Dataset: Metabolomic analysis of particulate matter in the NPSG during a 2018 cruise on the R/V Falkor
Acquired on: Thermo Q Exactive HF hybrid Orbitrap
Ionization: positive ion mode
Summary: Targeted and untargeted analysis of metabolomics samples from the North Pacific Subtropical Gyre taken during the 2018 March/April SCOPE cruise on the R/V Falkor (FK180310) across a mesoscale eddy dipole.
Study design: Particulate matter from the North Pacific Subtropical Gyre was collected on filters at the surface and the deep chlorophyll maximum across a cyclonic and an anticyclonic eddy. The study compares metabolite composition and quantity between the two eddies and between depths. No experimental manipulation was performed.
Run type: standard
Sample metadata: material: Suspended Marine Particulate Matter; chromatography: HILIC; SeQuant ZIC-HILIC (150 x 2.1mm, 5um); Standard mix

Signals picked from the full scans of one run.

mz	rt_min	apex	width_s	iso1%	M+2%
123.965	11.36	5.4e4	21	-	-
184.057	11.36	4.7e4	12	-	-
104.908	11.36	4.4e4	12	-	-
302.051	11.36	4.3e4	7	-	-
411.066	11.37	1.8e5	14	33	-
416.052	11.37	7.6e4	14	-	-
227.024	11.37	5.3e4	70	-	-
312.017	11.37	4.6e4	21	-	-
161.096	11.37	4.6e4	33	-	-
89.060	11.37	4.4e4	28	-	-
284.988	11.39	1.1e5	234	-	-
229.016	11.39	5.0e4	78	-	-
190.071	11.39	4.7e4	8	-	-
306.155	11.39	4.1e4	8	-	-
225.043	11.40	4.9e4	6	-	-
169.134	11.40	4.9e4	27	-	-
244.155	11.40	4.7e4	37	-	-
237.149	11.40	4.3e4	13	-	-
81.070	11.42	5.7e4	86	-	-
166.082	11.42	5.6e4	22	-	-
128.082	11.42	4.8e4	40	-	-
351.018	11.42	4.7e4	9	-	-
163.075	11.42	4.6e4	20	-	-
136.087	11.42	4.4e4	12	-	-
122.940	11.42	4.2e4	36	-	-
217.013	11.43	1.7e5	11	-	-
137.056	11.43	8.0e4	146	-	-
258.039	11.43	5.9e4	12	-	-
222.057	11.43	5.9e4	173	-	-
131.070	11.43	5.6e4	27	-	-
211.097	11.43	4.6e4	17	-	-
269.138	11.43	4.4e4	58	-	-
136.112	11.43	4.3e4	31	-	-
712.879	11.43	4.3e4	15	-	-
175.071	11.45	2.0e5	10	-	-
183.032	11.45	1.3e5	43	-	-
255.159	11.45	5.9e4	77	-	-
364.233	11.45	4.6e4	9	-	-
271.008	11.46	2.8e5	243	-	-
154.017	11.46	2.5e5	11	-	-
95.048	11.46	9.8e4	106	-	-
298.019	11.46	6.2e4	9	-	-
647.884	11.46	4.3e4	18	-	-
176.103	11.48	1.7e5	13	-	-
85.077	11.48	4.9e4	9	-	-
152.128	11.48	4.5e4	15	-	-
135.081	11.48	4.3e4	14	-	-
159.077	11.49	1.3e5	11	-	-
127.075	11.49	1.0e5	22	-	-
98.995	11.49	7.5e4	55	-	-
274.274	11.49	5.1e4	35	-	-
257.139	11.49	4.6e4	21	-	-
165.051	11.51	2.5e5	240	-	-
357.026	11.51	5.7e4	10	-	-
294.060	11.51	5.5e4	5	-	-
169.050	11.51	5.4e4	41	-	-
399.970	11.51	5.3e4	47	-	-
395.008	11.51	4.5e4	39	-	-
174.113	11.51	4.2e4	7	-	-
496.918	11.51	4.2e4	5	-	-
76.076	11.52	1.5e5	38	-	-
320.207	11.52	7.3e4	154	-	-
293.064	11.52	5.6e4	10	-	-
171.076	11.52	5.5e4	8	-	-
167.154	11.52	5.1e4	5	-	-
227.300	11.52	5.1e4	32	-	-
336.326	11.52	4.5e4	12	-	-
149.082	11.52	4.3e4	23	-	-
285.170	11.52	4.2e4	9	-	-
102.055	11.54	3.0e5	13	-	-
370.991	11.54	6.1e4	113	-	-
229.067	11.55	9.6e4	10	-	-
336.053	11.55	6.6e4	10	-	-
227.034	11.55	6.3e4	10	-	-
350.054	11.55	4.6e4	8	-	-
292.063	11.57	1.7e5	11	-	-
126.078	11.57	4.1e4	37	-	-
156.102	11.58	4.3e4	8	-	-
206.078	11.60	4.4e4	11	-	-
96.958	11.60	4.2e4	9	-	-
259.031	11.61	1.8e5	12	-	-
182.045	11.61	9.0e4	89	-	-
289.984	11.61	5.3e4	66	-	-
202.108	11.61	4.5e4	23	-	-
288.180	11.63	6.0e4	59	-	-
341.039	11.63	5.3e4	8	-	-
246.156	11.63	4.9e4	9	-	-
111.067	11.63	4.6e4	29	-	-
276.181	11.63	4.4e4	13	-	-
199.181	11.63	4.2e4	13	-	-
336.096	11.64	1.3e5	12	-	-
201.123	11.64	1.1e5	39	-	-
305.072	11.64	1.1e5	28	-	-
151.075	11.64	4.9e4	34	-	-
253.143	11.64	4.8e4	19	-	-
240.998	11.66	1.4e5	233	-	-
382.065	11.66	7.5e4	9	-	-
336.326	11.66	4.5e4	9	-	-
271.154	11.66	4.4e4	12	-	-
233.981	11.67	1.0e5	120	-	-
